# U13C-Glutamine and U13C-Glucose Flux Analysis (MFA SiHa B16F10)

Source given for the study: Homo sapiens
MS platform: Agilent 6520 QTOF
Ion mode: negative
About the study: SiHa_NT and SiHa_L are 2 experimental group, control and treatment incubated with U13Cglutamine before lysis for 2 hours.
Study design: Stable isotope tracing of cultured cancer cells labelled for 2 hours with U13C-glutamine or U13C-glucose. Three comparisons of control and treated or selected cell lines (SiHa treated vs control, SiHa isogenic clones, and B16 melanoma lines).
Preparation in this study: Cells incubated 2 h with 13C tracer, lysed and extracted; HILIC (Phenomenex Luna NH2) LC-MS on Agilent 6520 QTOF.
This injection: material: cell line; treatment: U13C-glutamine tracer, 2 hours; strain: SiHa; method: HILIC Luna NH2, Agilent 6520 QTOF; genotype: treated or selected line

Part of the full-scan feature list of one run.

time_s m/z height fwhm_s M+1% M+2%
1327 194.904 3.7e3 11 - -
1327 196.906 3.4e3 168 - -
1327 581.942 3.3e3 22 25 -
1329 521.983 1.8e4 21 15 -
1329 339.897 4.0e3 374 - -
1329 559.938 3.7e3 21 - -
1332 440.873 1.6e4 312 - -
1332 380.906 5.6e3 265 - -
1333 194.938 5.1e3 11 - -
1334 439.876 7.8e3 303 - -
1339 499.843 4.6e3 355 - -
1340 517.852 9.0e3 355 - -
1340 413.860 4.8e3 28 - -
1344 194.934 5.1e3 51 - -
1344 330.849 3.4e3 296 - -
1349 335.903 2.7e4 386 - -
1357 551.194 5.4e3 26 25 -
1360 501.839 4.4e3 350 - -
1364 259.922 4.5e3 370 - -
1364 442.871 4.2e3 279 - -
1367 518.850 1.9e4 353 40 -
1367 500.839 1.0e4 354 - -
1367 579.816 7.4e3 352 - -
1377 577.820 7.6e3 355 - -
1378 682.790 4.3e3 296 - -
1380 700.798 3.3e3 326 - -
1382 580.815 5.9e3 334 - -
1382 441.873 5.6e3 288 - -
1384 520.848 5.7e3 324 - -
1385 194.939 4.6e3 8 - -
1398 560.807 3.5e3 335 - -
1403 318.889 7.7e3 374 - -
1404 395.869 1.8e4 379 - -
1404 596.816 4.2e3 322 47 -
1405 638.783 5.7e3 355 - -
1406 336.899 1.1e5 382 - -
1406 397.866 2.2e4 381 - -
1406 338.897 2.0e4 380 - -
1406 257.925 5.6e3 393 - -
1407 413.859 5.3e3 45 - -
